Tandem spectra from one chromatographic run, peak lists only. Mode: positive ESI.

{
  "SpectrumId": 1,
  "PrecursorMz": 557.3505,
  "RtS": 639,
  "mz": [200.951,209.115,210.117,225.089,227.126,258.061,259.077,293.205,322.248,446.216],
  "intensity": [7,100,13,12,13,7,9,14,7,7]
}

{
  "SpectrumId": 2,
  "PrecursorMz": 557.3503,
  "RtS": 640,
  "mz": [158.965,180.113,209.114,211.128,225.091,227.122,265.179,293.210,445.205,447.201],
  "intensity": [10,17,100,10,18,10,14,11,19,13]
}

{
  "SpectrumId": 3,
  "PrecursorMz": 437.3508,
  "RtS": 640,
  "mz": [143.152,159.116,235.034,241.197,276.088,301.219,323.144,393.232,394.290,418.167],
  "intensity": [87,73,89,83,97,100,80,96,72,73]
}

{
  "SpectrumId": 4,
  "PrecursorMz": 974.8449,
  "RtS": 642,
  "mz": [122.095,226.954,294.936,362.926,430.917,498.892,566.886,702.871,770.848,971.706],
  "intensity": [17,61,15,26,100,90,74,18,19,16]
}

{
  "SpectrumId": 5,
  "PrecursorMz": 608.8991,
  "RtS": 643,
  "mz": [196.136,200.948,226.949,265.959,336.922,340.011,362.926,404.912,472.904,606.456],
  "intensity": [22,82,29,37,100,22,34,48,36,21]
}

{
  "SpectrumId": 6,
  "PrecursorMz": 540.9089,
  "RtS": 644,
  "mz": [132.993,135.002,151.037,153.055,200.950,226.944,244.918,265.961,336.920,539.400],
  "intensity": [18,19,21,18,100,38,19,40,59,21]
}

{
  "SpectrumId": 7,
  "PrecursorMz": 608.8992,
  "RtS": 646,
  "mz": [200.987,226.992,266.104,336.987,337.989,362.983,402.010,404.989,472.990,540.546],
  "intensity": [100,19,15,78,22,21,24,20,26,16]
}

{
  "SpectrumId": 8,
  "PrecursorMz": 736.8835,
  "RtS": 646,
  "mz": [150.151,158.990,226.991,227.999,243.985,337.006,362.990,430.994,702.992,734.764],
  "intensity": [16,25,100,17,18,17,21,66,18,23]
}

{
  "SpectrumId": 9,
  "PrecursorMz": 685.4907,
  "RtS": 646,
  "mz": [150.151,226.986,266.045,294.199,318.351,446.969,472.989,599.522,683.643,683.682],
  "intensity": [28,100,27,28,26,26,36,34,29,30]
}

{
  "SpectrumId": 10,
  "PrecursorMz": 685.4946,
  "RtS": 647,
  "mz": [130.012,158.989,184.909,196.923,271.036,362.984,404.990,599.539,615.264,683.667],
  "intensity": [56,92,55,73,62,100,54,57,60,60]
}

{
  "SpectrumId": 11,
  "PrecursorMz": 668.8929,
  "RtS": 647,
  "mz": [158.990,226.988,237.150,362.994,430.994,566.985,634.998,635.055,665.658,666.596],
  "intensity": [37,100,19,28,41,22,22,18,17,34]
}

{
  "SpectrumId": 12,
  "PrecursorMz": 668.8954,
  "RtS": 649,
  "mz": [158.961,226.948,326.899,362.924,430.912,498.905,566.891,601.507,666.840,667.393],
  "intensity": [32,100,29,19,22,24,29,18,25,19]
}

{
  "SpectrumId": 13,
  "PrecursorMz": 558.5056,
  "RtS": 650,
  "mz": [158.958,161.127,162.946,216.925,218.917,226.951,352.893,355.149,381.354,550.555],
  "intensity": [48,40,33,100,32,91,33,33,35,35]
}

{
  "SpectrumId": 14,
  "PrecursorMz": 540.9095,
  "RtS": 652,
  "mz": [133.100,158.964,197.976,200.950,215.178,226.955,227.957,265.959,270.976,310.929],
  "intensity": [18,33,20,100,18,21,22,32,19,21]
}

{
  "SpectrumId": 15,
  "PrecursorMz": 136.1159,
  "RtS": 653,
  "mz": [93.069,95.070,97.098,104.047,106.068,118.062,120.080,121.087,122.092,134.095],
  "intensity": [12,7,7,7,14,10,53,100,16,17]
}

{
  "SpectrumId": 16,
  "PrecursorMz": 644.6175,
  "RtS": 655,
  "mz": [107.966,158.961,226.950,260.128,290.158,339.282,362.919,518.478,570.489,642.596],
  "intensity": [38,46,100,45,39,39,54,41,38,78]
}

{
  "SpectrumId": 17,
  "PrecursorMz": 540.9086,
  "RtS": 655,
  "mz": [129.987,158.962,200.949,226.950,254.189,265.961,270.972,336.927,430.906,538.590],
  "intensity": [32,34,96,46,37,87,40,100,31,31]
}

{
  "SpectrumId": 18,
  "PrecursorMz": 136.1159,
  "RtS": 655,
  "mz": [91.054,97.085,105.057,106.066,107.073,120.080,121.088,122.094,134.098,136.112],
  "intensity": [7,6,7,11,11,41,100,11,24,28]
}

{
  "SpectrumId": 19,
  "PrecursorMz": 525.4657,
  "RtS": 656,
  "mz": [158.960,189.085,208.209,226.951,257.101,287.946,371.082,389.158,522.601,523.598],
  "intensity": [34,35,41,100,37,30,37,30,54,50]
}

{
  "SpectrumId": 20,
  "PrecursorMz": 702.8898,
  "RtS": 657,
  "mz": [158.965,226.952,227.956,294.939,298.913,362.929,363.931,430.915,431.922,498.913],
  "intensity": [13,100,5,4,5,38,6,15,4,5]
}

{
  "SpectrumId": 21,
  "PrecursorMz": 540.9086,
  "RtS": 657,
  "mz": [119.079,135.005,200.952,226.953,265.961,268.976,270.986,288.879,336.926,502.516],
  "intensity": [18,21,100,31,21,17,15,15,48,26]
}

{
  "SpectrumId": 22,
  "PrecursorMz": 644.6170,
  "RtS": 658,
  "mz": [90.976,121.103,157.104,226.952,242.945,243.946,380.946,606.607,642.493,642.588],
  "intensity": [24,27,23,100,23,23,26,24,28,31]
}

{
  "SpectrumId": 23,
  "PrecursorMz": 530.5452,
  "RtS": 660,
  "mz": [90.974,158.962,194.995,200.957,226.953,227.955,233.032,244.962,362.927,528.452],
  "intensity": [17,39,13,32,100,23,21,17,13,15]
}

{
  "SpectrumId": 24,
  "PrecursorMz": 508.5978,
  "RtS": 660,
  "mz": [130.990,151.130,175.149,226.946,232.209,239.959,242.298,254.262,257.261,505.359],
  "intensity": [63,56,56,100,52,55,51,51,61,69]
}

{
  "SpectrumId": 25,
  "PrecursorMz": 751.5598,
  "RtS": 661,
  "mz": [158.962,226.950,307.130,434.895,495.291,497.316,615.509,616.571,710.403,711.336],
  "intensity": [43,55,48,46,76,66,42,71,100,46]
}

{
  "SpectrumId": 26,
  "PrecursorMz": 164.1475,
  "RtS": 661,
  "mz": [92.049,107.076,119.070,120.081,134.096,135.104,146.102,148.109,149.118,164.145],
  "intensity": [14,13,20,35,81,100,16,42,69,22]
}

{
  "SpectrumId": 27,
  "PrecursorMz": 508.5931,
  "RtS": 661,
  "mz": [155.062,250.229,256.298,274.250,284.283,299.157,302.214,479.401,506.579,507.054],
  "intensity": [50,50,50,100,50,68,89,54,75,58]
}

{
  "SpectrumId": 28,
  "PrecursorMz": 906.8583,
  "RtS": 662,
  "mz": [150.124,226.949,362.924,363.932,430.916,498.904,566.890,567.903,634.869,702.861],
  "intensity": [13,79,71,18,100,64,37,14,22,27]
}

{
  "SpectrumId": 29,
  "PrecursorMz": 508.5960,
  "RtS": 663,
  "mz": [121.099,129.990,174.128,220.204,242.283,277.148,325.234,439.342,440.379,442.344],
  "intensity": [54,41,50,41,85,45,45,100,42,45]
}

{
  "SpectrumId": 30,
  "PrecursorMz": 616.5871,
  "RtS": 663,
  "mz": [158.960,216.926,224.134,226.944,333.071,413.329,521.222,522.230,523.221,614.480],
  "intensity": [52,48,33,45,80,29,100,40,89,42]
}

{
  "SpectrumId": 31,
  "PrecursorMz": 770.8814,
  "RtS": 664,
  "mz": [158.961,198.947,206.764,226.948,294.934,362.924,430.907,431.917,498.893,511.912],
  "intensity": [9,4,4,100,17,32,38,8,10,4]
}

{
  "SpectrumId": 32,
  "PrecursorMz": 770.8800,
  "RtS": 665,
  "mz": [158.961,226.948,227.948,228.953,294.940,362.922,364.927,430.909,431.905,498.904],
  "intensity": [22,100,18,12,13,54,9,49,15,11]
}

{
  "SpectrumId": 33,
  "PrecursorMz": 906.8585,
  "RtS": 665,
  "mz": [226.949,227.950,362.921,430.910,431.913,498.891,566.888,634.872,702.880,903.624],
  "intensity": [94,21,47,100,24,61,40,27,23,19]
}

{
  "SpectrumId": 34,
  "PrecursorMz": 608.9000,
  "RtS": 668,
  "mz": [91.066,107.966,130.162,158.967,200.959,201.964,226.959,265.977,336.936,362.943],
  "intensity": [15,15,16,19,100,15,58,22,38,23]
}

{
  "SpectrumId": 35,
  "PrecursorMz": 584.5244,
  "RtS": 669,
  "mz": [158.969,159.118,174.943,197.077,221.115,222.143,226.960,243.948,347.288,584.524],
  "intensity": [23,15,24,14,15,15,35,31,15,100]
}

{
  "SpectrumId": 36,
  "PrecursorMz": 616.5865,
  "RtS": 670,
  "mz": [107.099,150.148,347.314,404.368,410.084,469.340,567.008,574.530,614.400,614.531],
  "intensity": [51,60,55,50,61,51,50,63,52,100]
}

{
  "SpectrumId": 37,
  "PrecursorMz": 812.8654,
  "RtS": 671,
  "mz": [150.139,151.142,158.975,200.967,226.970,265.984,336.965,362.949,404.955,540.926],
  "intensity": [100,61,34,25,44,22,54,25,42,22]
}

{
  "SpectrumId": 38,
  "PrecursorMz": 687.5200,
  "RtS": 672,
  "mz": [226.949,265.961,294.931,362.925,383.265,404.906,430.911,617.505,685.439,685.555],
  "intensity": [100,48,42,52,34,37,48,68,83,30]
}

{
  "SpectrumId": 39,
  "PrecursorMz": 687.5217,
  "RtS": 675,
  "mz": [158.963,174.942,226.951,265.962,336.933,362.928,383.252,617.599,684.571,685.455],
  "intensity": [87,49,100,60,62,82,64,59,75,68]
}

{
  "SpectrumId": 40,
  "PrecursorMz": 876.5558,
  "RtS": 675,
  "mz": [158.963,158.989,226.954,336.935,401.940,430.922,469.934,605.379,873.690,874.711],
  "intensity": [63,44,100,76,60,46,48,51,61,51]
}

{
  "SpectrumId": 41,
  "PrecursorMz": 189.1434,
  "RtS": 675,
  "mz": [120.082,132.078,134.098,135.105,146.083,149.120,150.122,158.095,159.105,174.129],
  "intensity": [16,13,100,16,12,46,13,15,13,16]
}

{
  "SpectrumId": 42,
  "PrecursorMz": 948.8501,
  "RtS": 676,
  "mz": [158.967,226.955,333.940,362.933,364.946,430.923,607.323,608.879,673.903,744.878],
  "intensity": [24,100,24,30,29,31,26,29,26,39]
}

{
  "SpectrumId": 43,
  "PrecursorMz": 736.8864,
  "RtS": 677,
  "mz": [226.958,294.950,362.937,430.937,517.903,566.912,601.370,667.595,671.569,702.887],
  "intensity": [100,22,47,93,20,46,21,19,22,20]
}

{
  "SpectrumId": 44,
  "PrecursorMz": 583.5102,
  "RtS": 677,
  "mz": [120.090,131.092,158.970,174.938,226.960,265.975,284.313,536.437,560.863,583.515],
  "intensity": [9,14,18,8,30,14,10,8,8,100]
}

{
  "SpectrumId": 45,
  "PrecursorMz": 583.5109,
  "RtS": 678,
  "mz": [119.092,173.141,226.967,242.944,243.954,265.983,324.338,542.673,560.415,581.521],
  "intensity": [53,30,100,24,33,28,33,25,27,26]
}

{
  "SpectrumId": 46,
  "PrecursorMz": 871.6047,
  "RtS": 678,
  "mz": [158.975,226.964,362.951,430.947,498.935,566.932,593.319,596.295,702.913,770.894],
  "intensity": [19,100,26,23,15,13,39,14,13,15]
}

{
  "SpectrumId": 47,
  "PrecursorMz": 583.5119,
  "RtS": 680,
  "mz": [91.067,119.093,139.149,158.977,160.879,176.168,190.939,226.968,410.389,454.266],
  "intensity": [21,19,20,49,18,21,21,100,19,22]
}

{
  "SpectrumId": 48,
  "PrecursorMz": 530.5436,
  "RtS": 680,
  "mz": [133.113,157.113,158.973,171.129,209.152,212.180,223.167,226.971,248.195,250.191],
  "intensity": [85,49,47,47,31,23,31,100,26,28]
}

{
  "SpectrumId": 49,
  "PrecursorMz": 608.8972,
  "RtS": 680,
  "mz": [200.970,226.971,237.134,265.988,336.955,401.982,404.955,430.953,593.523,607.393],
  "intensity": [48,69,19,26,100,20,45,20,21,18]
}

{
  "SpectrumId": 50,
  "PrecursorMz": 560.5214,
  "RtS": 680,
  "mz": [127.122,135.017,209.161,226.978,277.228,288.126,289.950,295.090,366.950,558.471],
  "intensity": [43,47,47,100,47,43,42,53,50,42]
}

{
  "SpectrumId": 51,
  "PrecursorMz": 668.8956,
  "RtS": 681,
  "mz": [158.986,226.977,294.975,362.968,422.932,430.964,560.577,561.580,566.956,666.633],
  "intensity": [19,100,27,51,21,62,25,18,41,18]
}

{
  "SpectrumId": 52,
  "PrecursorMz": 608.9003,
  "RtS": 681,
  "mz": [110.113,125.148,130.003,155.971,200.972,226.977,243.964,265.989,336.972,353.377],
  "intensity": [16,18,46,17,100,37,16,25,47,17]
}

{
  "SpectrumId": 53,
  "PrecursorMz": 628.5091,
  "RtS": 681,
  "mz": [134.109,158.982,179.200,200.980,226.974,327.268,362.983,560.566,561.572,562.583],
  "intensity": [22,46,21,34,53,20,24,100,51,32]
}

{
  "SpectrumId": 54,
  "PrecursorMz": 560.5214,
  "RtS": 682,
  "mz": [107.983,158.987,175.059,189.899,196.143,226.989,266.231,327.273,491.438,529.383],
  "intensity": [40,100,44,45,45,40,44,41,42,52]
}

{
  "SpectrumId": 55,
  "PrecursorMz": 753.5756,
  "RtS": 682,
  "mz": [158.985,226.988,333.252,359.318,362.970,401.994,502.956,684.683,709.516,751.561],
  "intensity": [73,100,33,42,37,38,66,34,40,46]
}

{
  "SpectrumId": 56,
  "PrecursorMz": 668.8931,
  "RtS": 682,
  "mz": [158.984,226.981,227.994,294.992,362.980,379.992,430.983,634.969,665.638,666.650],
  "intensity": [25,100,27,20,46,24,48,18,22,42]
}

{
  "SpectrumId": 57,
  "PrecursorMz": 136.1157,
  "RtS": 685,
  "mz": [94.084,103.075,105.094,106.085,107.085,118.085,120.102,121.111,122.114,134.120],
  "intensity": [7,15,7,24,8,17,73,100,14,27]
}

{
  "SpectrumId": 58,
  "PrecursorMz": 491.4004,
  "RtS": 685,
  "mz": [216.964,217.127,219.064,226.995,229.189,253.194,263.210,353.359,366.968,367.197],
  "intensity": [66,100,71,85,72,77,88,62,60,74]
}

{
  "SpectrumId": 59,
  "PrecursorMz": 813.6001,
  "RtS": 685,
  "mz": [150.156,151.156,226.991,363.001,404.987,431.008,473.997,498.997,535.378,536.370],
  "intensity": [100,17,26,16,17,16,17,17,30,22]
}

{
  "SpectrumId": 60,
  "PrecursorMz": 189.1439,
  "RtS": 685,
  "mz": [134.121,135.124,145.105,149.147,150.149,150.169,159.135,173.098,173.156,174.161],
  "intensity": [100,11,11,52,32,14,24,14,14,11]
}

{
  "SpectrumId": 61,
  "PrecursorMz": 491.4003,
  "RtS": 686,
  "mz": [122.120,150.158,159.001,209.122,216.972,218.140,298.976,357.222,430.306,489.435],
  "intensity": [49,80,100,73,53,73,58,85,61,51]
}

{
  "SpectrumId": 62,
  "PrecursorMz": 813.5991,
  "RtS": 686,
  "mz": [150.160,151.159,227.001,363.008,402.025,470.021,473.007,534.377,535.386,537.422],
  "intensity": [100,20,38,27,18,20,27,19,25,20]
}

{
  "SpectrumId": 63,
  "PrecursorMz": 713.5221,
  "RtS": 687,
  "mz": [200.993,227.005,240.015,332.173,431.004,601.529,647.578,711.602,711.689,711.733],
  "intensity": [90,88,82,69,84,73,85,88,73,100]
}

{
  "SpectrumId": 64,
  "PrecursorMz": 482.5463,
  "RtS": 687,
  "mz": [196.247,200.995,227.006,249.159,269.307,271.188,285.207,323.252,336.994,349.267],
  "intensity": [96,75,100,56,68,69,57,64,61,59]
}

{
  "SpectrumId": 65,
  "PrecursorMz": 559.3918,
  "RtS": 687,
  "mz": [158.997,198.184,216.963,218.969,227.001,230.991,390.349,491.491,492.501,523.486],
  "intensity": [20,15,28,22,21,12,15,100,37,12]
}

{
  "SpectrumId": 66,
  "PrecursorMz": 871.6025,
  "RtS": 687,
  "mz": [227.001,363.000,407.314,431.000,567.026,593.408,595.378,627.488,635.021,869.748],
  "intensity": [100,20,15,30,18,24,18,17,23,17]
}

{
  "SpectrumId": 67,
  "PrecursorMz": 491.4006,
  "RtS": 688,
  "mz": [97.131,155.104,159.000,201.007,227.009,331.334,361.770,381.386,446.293,489.372],
  "intensity": [57,52,77,60,100,47,50,55,51,51]
}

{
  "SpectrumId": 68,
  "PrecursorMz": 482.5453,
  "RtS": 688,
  "mz": [129.031,201.131,207.123,210.098,227.006,239.133,240.257,363.270,441.395,480.664],
  "intensity": [80,76,81,47,60,59,80,77,53,100]
}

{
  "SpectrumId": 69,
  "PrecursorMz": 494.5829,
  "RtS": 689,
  "mz": [216.971,227.010,259.767,289.215,358.304,408.959,427.429,462.058,487.906,491.533],
  "intensity": [44,57,44,48,49,48,51,68,48,100]
}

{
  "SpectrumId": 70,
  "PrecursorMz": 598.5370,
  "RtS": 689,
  "mz": [105.102,109.129,159.006,227.013,230.991,261.229,262.233,312.013,555.526,596.754],
  "intensity": [11,18,26,100,14,11,11,11,11,18]
}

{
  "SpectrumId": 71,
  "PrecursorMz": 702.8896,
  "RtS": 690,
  "mz": [159.009,227.016,227.055,228.017,295.026,324.656,363.034,431.042,499.050,567.058],
  "intensity": [5,100,3,6,16,3,31,11,7,5]
}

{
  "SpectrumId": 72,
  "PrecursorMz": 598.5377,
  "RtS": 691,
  "mz": [54.904,119.122,159.008,177.208,183.173,227.017,266.048,363.031,364.035,528.667],
  "intensity": [9,10,25,10,10,100,10,16,12,10]
}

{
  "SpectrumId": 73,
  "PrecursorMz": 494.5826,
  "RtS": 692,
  "mz": [135.153,152.163,159.012,161.019,290.341,296.245,357.268,358.257,489.894,492.527],
  "intensity": [65,81,70,73,100,81,65,75,65,89]
}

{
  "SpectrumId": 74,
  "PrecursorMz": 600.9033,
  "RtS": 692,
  "mz": [123.155,159.012,226.882,227.023,363.041,431.051,499.057,500.083,567.070,598.700],
  "intensity": [10,14,11,100,34,24,30,9,14,21]
}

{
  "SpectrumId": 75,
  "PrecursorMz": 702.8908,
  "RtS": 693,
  "mz": [159.022,227.036,228.040,229.046,295.050,363.064,364.070,431.083,499.102,637.732],
  "intensity": [5,100,10,3,16,27,6,10,3,6]
}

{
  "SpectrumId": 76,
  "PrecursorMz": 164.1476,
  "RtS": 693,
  "mz": [106.104,118.106,119.115,120.126,134.146,135.155,136.159,148.167,149.177,150.180],
  "intensity": [10,9,12,18,72,100,21,10,17,12]
}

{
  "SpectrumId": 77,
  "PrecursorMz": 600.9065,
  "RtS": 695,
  "mz": [173.163,227.059,295.083,325.365,363.099,431.115,432.199,499.135,567.158,598.800],
  "intensity": [22,100,18,23,52,75,18,22,27,34]
}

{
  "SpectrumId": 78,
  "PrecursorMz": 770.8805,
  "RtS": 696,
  "mz": [159.026,227.040,228.042,295.055,363.071,364.073,431.086,432.098,499.095,567.110],
  "intensity": [12,100,7,15,54,9,50,7,7,8]
}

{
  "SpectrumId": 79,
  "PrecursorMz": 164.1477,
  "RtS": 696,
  "mz": [104.100,120.129,121.133,134.149,135.156,136.160,136.949,147.151,148.167,149.176],
  "intensity": [11,23,17,46,100,9,10,9,14,29]
}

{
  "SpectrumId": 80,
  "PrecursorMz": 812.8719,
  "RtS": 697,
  "mz": [150.187,227.040,266.075,363.074,402.092,403.103,407.107,431.082,541.103,609.127],
  "intensity": [100,42,26,44,29,31,30,36,60,27]
}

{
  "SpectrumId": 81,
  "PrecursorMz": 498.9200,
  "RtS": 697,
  "mz": [90.989,158.985,159.988,213.194,226.982,227.994,298.959,466.470,496.656,497.396],
  "intensity": [11,100,6,5,80,7,7,5,9,5]
}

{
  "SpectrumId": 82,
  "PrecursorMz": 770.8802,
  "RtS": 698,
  "mz": [158.984,226.981,227.980,294.978,362.976,363.987,364.984,430.975,498.972,566.972],
  "intensity": [12,100,7,16,50,8,7,48,6,8]
}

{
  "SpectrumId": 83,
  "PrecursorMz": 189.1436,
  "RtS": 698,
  "mz": [106.078,134.113,135.114,145.104,146.119,148.133,149.136,160.130,174.135,175.154],
  "intensity": [12,100,29,12,13,16,16,15,14,19]
}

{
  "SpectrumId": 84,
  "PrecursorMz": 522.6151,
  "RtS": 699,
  "mz": [135.003,144.932,158.965,270.335,282.314,337.932,389.182,489.343,518.568,520.582],
  "intensity": [35,35,35,48,35,41,41,36,39,100]
}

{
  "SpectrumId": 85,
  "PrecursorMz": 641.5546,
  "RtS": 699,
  "mz": [216.923,226.951,265.957,310.930,335.190,336.923,447.931,609.387,639.458,639.492],
  "intensity": [62,100,68,61,58,63,65,60,87,66]
}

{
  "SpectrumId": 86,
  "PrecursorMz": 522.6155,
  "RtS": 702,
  "mz": [135.025,158.985,255.258,270.973,277.081,366.948,387.225,461.328,520.392,520.677],
  "intensity": [85,86,100,85,95,97,98,83,85,83]
}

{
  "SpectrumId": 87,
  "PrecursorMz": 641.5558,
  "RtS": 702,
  "mz": [149.046,158.995,165.078,226.988,266.002,283.315,300.327,311.975,574.608,622.716],
  "intensity": [35,35,46,100,37,38,40,41,86,67]
}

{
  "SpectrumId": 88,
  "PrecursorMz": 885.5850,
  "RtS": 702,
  "mz": [136.133,226.989,294.973,362.993,430.990,469.991,566.990,607.360,608.353,857.681],
  "intensity": [35,41,24,34,37,24,29,100,26,31]
}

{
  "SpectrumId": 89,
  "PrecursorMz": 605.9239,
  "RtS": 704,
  "mz": [130.022,159.005,193.165,201.010,227.012,266.034,325.300,335.269,337.018,602.766],
  "intensity": [40,48,38,100,78,94,29,25,28,33]
}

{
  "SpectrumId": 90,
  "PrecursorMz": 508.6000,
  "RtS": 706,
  "mz": [130.034,180.207,201.090,227.028,266.069,266.273,314.988,335.293,436.986,506.514],
  "intensity": [41,56,36,100,55,45,41,47,44,36]
}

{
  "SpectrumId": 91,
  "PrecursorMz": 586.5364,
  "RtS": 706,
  "mz": [159.018,161.193,175.100,176.015,200.222,227.031,244.026,405.059,431.056,519.441],
  "intensity": [54,32,33,33,33,100,37,33,38,32]
}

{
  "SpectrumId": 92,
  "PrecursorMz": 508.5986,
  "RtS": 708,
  "mz": [108.006,159.014,217.234,231.009,237.072,299.776,311.039,326.275,438.401,505.440],
  "intensity": [93,98,72,100,100,100,69,72,76,98]
}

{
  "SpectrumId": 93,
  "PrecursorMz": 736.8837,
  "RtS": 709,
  "mz": [159.014,227.029,242.995,295.035,363.054,381.455,431.063,462.045,499.078,635.090],
  "intensity": [25,100,16,23,33,22,65,15,24,18]
}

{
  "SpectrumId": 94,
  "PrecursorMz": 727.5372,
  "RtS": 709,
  "mz": [159.015,176.014,227.027,365.058,590.737,641.693,659.820,685.670,725.792,725.895],
  "intensity": [60,49,100,46,39,40,38,70,98,39]
}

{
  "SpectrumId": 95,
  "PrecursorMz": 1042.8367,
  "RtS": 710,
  "mz": [227.026,363.048,431.063,499.072,567.080,635.084,703.103,771.117,839.124,975.153],
  "intensity": [100,46,49,67,100,72,95,60,34,31]
}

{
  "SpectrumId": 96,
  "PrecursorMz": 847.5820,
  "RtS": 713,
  "mz": [189.066,226.989,430.993,439.061,575.655,719.949,778.572,779.695,780.701,781.714],
  "intensity": [15,44,30,15,18,15,17,100,33,24]
}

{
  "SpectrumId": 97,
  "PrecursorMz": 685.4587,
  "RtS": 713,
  "mz": [151.150,158.990,216.948,226.986,266.013,276.967,393.960,402.003,615.635,683.645],
  "intensity": [50,94,46,100,45,50,49,68,55,48]
}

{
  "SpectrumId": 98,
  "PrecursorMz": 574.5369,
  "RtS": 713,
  "mz": [150.152,200.978,201.206,207.242,226.990,281.000,309.256,329.279,413.280,515.417],
  "intensity": [53,57,50,51,100,52,55,54,48,51]
}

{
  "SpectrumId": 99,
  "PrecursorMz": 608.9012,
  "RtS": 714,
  "mz": [154.046,158.982,200.985,226.988,242.964,336.983,362.987,404.987,470.003,569.447],
  "intensity": [18,30,54,49,20,100,21,28,18,18]
}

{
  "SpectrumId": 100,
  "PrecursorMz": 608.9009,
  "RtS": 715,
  "mz": [130.009,200.985,226.988,266.007,271.033,336.983,363.000,404.977,447.969,498.976],
  "intensity": [15,34,79,20,23,100,19,47,17,16]
}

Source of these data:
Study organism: Scleractinia
Mass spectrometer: maXis
Preparation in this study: Scrapings from ARMS units extracted and analysed by LC-MS/MS on a Bruker maXis qTOF.
Study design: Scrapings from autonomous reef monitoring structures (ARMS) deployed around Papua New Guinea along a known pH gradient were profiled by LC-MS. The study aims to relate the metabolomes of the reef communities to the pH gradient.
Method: maXis qTOF LC-MS
Setting: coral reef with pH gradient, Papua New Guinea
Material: ARMS unit scrapings
Title: Papua New Guinea pH gradient ARMS
MassIVE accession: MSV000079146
